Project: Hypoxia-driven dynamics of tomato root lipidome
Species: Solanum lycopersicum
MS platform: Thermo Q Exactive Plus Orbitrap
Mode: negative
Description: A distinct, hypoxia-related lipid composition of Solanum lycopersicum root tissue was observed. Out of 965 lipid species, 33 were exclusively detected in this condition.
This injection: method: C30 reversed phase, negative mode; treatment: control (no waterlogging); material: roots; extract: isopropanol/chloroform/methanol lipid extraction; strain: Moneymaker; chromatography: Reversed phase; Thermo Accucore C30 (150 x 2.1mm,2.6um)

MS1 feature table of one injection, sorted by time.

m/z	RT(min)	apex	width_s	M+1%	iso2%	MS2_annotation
117.935	16.35	5.2e5	9	-	-
132.922	16.49	2.4e6	47	-	-
100.932	16.49	1.6e6	97	-	-
116.919	16.50	8.3e5	14	-	-
116.920	16.55	6.1e5	3	-	-
768.555	16.60	8.3e5	11	47	14	PE 38:3, C43H80NO8P [M-H]-
132.922	16.61	2.2e6	16	-	-
212.910	16.61	1.2e6	69	-	-
226.978	16.75	9.6e5	68	6	1
116.920	16.75	6.0e5	4	-	-
113.987	16.84	5.4e5	18	-	-
158.974	16.92	7.8e6	75	-	-
134.893	16.92	6.4e5	8	-	-
248.960	16.92	5.9e5	8	5	-
937.534	16.95	5.6e5	7	81	39
860.647	17.06	9.7e5	15	52	15	C47H90NO12-
932.675	17.10	7.5e5	11	-	-
113.987	17.17	5.7e5	7	-	-
132.922	17.18	2.0e6	23	-	-
116.919	17.18	6.9e5	14	-	-
840.576	17.18	5.5e5	14	55	-	C46H84NO10P [M-H]-
116.919	17.27	8.5e5	7	-	-
117.935	17.27	5.2e5	3	-	-
144.922	17.28	6.1e6	98	-	-
132.922	17.28	2.4e6	11	-	-
145.922	17.28	7.3e5	97	-	-
116.920	17.33	6.4e5	6	-	-
113.987	17.36	6.0e5	16	-	-
858.623	17.43	8.6e5	12	47	15	PC 38:2, C46H88NO8P [M+HCOO]-
132.922	17.59	2.0e6	18	-	-
226.978	17.59	1.0e6	29	5	-
116.920	17.59	6.0e5	3	-	-
113.987	17.59	5.6e5	11	-	-
116.919	17.61	6.5e5	11	-	-
116.920	17.67	5.1e5	3	-	-
651.536	17.68	2.7e6	9	49	13
116.919	17.88	7.0e5	18	-	-
158.974	17.89	7.4e6	96	-	-
132.922	17.89	2.1e6	20	-	-
113.987	17.89	5.9e5	6	-	-
842.636	17.89	5.1e5	10	55	15	C47H88NO11-
770.571	18.02	2.7e6	10	-	-
771.574	18.04	1.3e6	10	26	-
132.922	18.06	1.5e6	3	-	-
113.987	18.09	5.6e5	21	-	-
116.919	18.21	8.4e5	16	-	-
117.935	18.21	5.8e5	14	-	-
113.987	18.30	5.7e5	12	-	-
766.582	18.35	1.1e6	11	47	13
698.594	18.37	7.8e5	10	48	12	C41H80NO7-
842.592	18.50	1.4e6	13	52	15	C46H86NO10P [M-H]-
113.987	18.57	6.0e5	14	-	-
116.919	18.66	6.9e5	23	-	-
113.987	18.69	5.8e5	8	-	-
116.920	18.77	6.5e5	3	-	-
116.919	18.84	6.0e5	6	-	-
113.987	18.84	5.8e5	24	-	-
796.586	18.93	1.3e6	10	48	-	PE 40:3, C45H84NO8P [M-H]-
212.910	18.98	1.3e6	131	-	-
226.978	19.01	1.2e6	38	5	-
784.586	19.15	1.4e6	10	48	14	PE 39:2, C44H84NO8P [M-H]-
116.920	19.18	5.5e5	2	-	-
116.920	19.26	5.8e5	3	-	-
796.577	19.26	8.9e5	9	63	21
750.587	19.27	2.4e6	9	47	13
682.599	19.27	2.4e6	8	46	11
888.678	19.27	1.2e6	15	50	-	C49H94NO12-
116.919	19.37	8.2e5	19	8	28
158.974	19.38	9.9e6	6	3	3
115.919	19.38	7.4e6	130	-	-
116.927	19.38	4.3e6	131	-	-
132.922	19.38	2.5e6	94	-	-
100.932	19.38	1.6e6	96	-	-
159.975	19.38	1.1e6	95	9	-
113.987	19.38	5.9e5	13	-	-
117.935	19.38	5.4e5	29	-	-
156.980	19.38	5.1e5	16	4	10
116.920	19.40	8.4e5	3	8	28
116.920	19.57	6.6e5	3	7	-
113.987	19.61	6.1e5	11	-	-
856.607	19.62	6.7e5	14	48	14	C47H87NO10P-
887.658	19.71	6.7e5	11	33	8
113.987	19.71	5.5e5	4	-	-
886.654	19.74	1.3e6	11	-	-	PC 40:2, C48H92NO8P [M+HCOO]-
113.987	19.82	6.3e5	16	-	-
116.920	19.84	5.4e5	4	-	-
212.910	19.93	1.1e6	26	-	-
158.974	19.94	7.6e6	13	4	3
115.919	19.94	6.6e6	26	-	-
100.932	19.94	1.4e6	11	-	-
116.920	19.95	7.1e5	2	-	-
116.920	20.00	6.2e5	3	-	-
113.987	20.04	6.0e5	6	-	-
810.601	20.06	8.3e5	9	-	-	PE 41:3, C46H86NO8P [M-H]-
116.919	20.11	7.1e5	9	8	16
158.974	20.12	7.8e6	15	-	-
132.922	20.12	2.1e6	3	-	-
159.975	20.12	8.7e5	28	-	-
113.987	20.12	6.1e5	3	-	-
117.935	20.12	5.1e5	12	-	-
870.668	20.20	7.0e5	9	48	15	C49H92NO11-
557.494	20.21	7.5e5	10	42	-
798.602	20.29	4.1e6	10	48	14	PE 40:2, C45H86NO8P [M-H]-
810.592	20.43	5.2e5	8	58	19
696.615	20.44	1.3e6	8	51	11
764.602	20.45	1.5e6	8	46	13
116.927	20.52	3.6e6	30	-	-
115.919	20.53	6.2e6	30	0	7
144.922	20.53	5.3e6	26	1	1
132.922	20.53	2.2e6	18	-	-
212.910	20.53	1.2e6	23	-	-
226.978	20.53	1.0e6	18	5	-
116.919	20.53	7.1e5	19	7	-
145.922	20.53	6.2e5	24	12	-
100.932	20.60	1.3e6	30	-	-
113.987	20.60	5.7e5	11	-	-
132.922	20.66	1.8e6	14	-	-
116.920	20.67	5.4e5	3	-	-
113.987	20.68	6.0e5	6	-	-
840.603	20.72	5.1e5	10	63	24
794.613	20.72	1.2e6	9	50	14
726.626	20.73	1.2e6	9	49	13	C43H84NO7-
870.623	20.73	6.7e5	12	59	15	C48H90NO10P [M-H]-
113.987	20.81	5.5e5	6	-	-
900.670	20.84	5.8e5	9	57	17	PC 41:2, C49H94NO8P [M+HCOO]-
881.651	20.93	6.1e5	9	61	19
113.987	21.06	5.2e5	4	-	-
112.984	21.15	2.9e7	425	2	-
824.618	21.15	1.4e6	7	51	15	PE 42:3, C47H88NO8P [M-H]-
571.510	21.16	7.0e5	11	43	10
212.910	21.24	1.1e6	20	-	-
226.978	21.28	1.0e6	18	5	-
812.618	21.40	2.5e6	10	50	14	PE 41:2, C46H88NO8P [M-H]-
158.974	21.46	4.4e6	4	-	-
113.987	21.50	6.0e5	4	-	-
158.974	21.59	6.6e6	9	-	-
710.631	21.59	4.3e6	7	47	12	C43H84NO6-
778.618	21.59	2.8e6	7	52	13
100.932	21.59	1.4e6	24	-	-
824.608	21.59	8.3e5	7	64	23
116.919	21.59	7.4e5	24	8	-
113.987	21.59	6.1e5	12	-	-
226.978	21.77	1.1e6	22	-	-
212.910	21.80	1.1e6	25	-	-
113.987	21.81	6.2e5	8	-	-
113.987	21.88	6.2e5	3	-	-
112.984	21.92	2.8e7	54	-	-
914.686	21.92	1.2e6	8	56	16	PC 42:2, C50H96NO8P [M+HCOO]-
113.987	22.05	5.8e5	5	-	-
113.987	22.14	5.2e5	2	-	-
113.987	22.18	5.4e5	7	-	-
158.974	22.19	7.4e6	17	-	-
115.919	22.19	6.5e6	17	1	3
100.932	22.19	1.4e6	15	-	-
212.910	22.19	1.3e6	17	-	-
116.919	22.19	7.6e5	10	-	-
145.922	22.19	6.3e5	15	-	-
116.920	22.23	6.7e5	7	9	-
144.922	22.25	5.4e6	16	-	-
116.927	22.25	4.0e6	17	-	-
132.922	22.25	2.4e6	16	-	-
226.978	22.25	1.3e6	10	5	-
117.935	22.25	5.3e5	4	-	-
857.651	22.38	2.8e6	7	56	17
826.633	22.48	3.6e6	9	52	15	PE 42:2, C47H90NO8P [M-H]-
831.636	22.48	8.7e5	9	57	16
132.922	22.69	2.1e6	7	-	-
792.634	22.72	5.3e5	8	50	14
117.935	22.72	5.1e5	2	-	-
724.646	22.73	9.5e5	8	49	-	C44H86NO6-
116.920	22.74	5.7e5	2	-	-
132.922	22.75	2.4e6	4	-	-
116.920	22.79	6.7e5	2	-	-
132.922	22.79	2.3e6	3	-	-
158.974	22.88	8.4e6	25	3	3
144.922	22.88	6.8e6	23	1	2
116.927	22.88	4.9e6	24	-	-
132.922	22.88	2.9e6	7	-	-
100.932	22.88	1.7e6	21	-	-
116.919	22.88	9.1e5	9	7	-
159.975	22.88	9.0e5	25	10	-
145.922	22.88	7.4e5	24	10	-
117.935	22.88	6.5e5	11	-	-
115.919	22.90	8.0e6	23	0	7
212.910	22.90	1.8e6	23	-	-
226.978	22.90	1.7e6	25	4	-
113.987	22.91	5.9e5	10	-	-
117.935	22.93	5.1e5	7	-	-
132.922	22.97	2.2e6	4	-	-
871.667	23.08	8.1e5	8	59	19
857.651	23.15	1.6e6	7	57	18
845.651	23.15	6.1e5	9	55	16
113.987	23.32	6.4e5	7	-	-
100.932	23.34	1.2e6	7	-	-
116.919	23.37	6.1e5	8	-	-
158.974	23.39	6.9e6	29	3	3
212.910	23.39	1.4e6	13	-	-
113.987	23.39	5.9e5	4	-	-
145.922	23.39	5.8e5	13	11	-
115.919	23.39	5.9e6	15	0	7
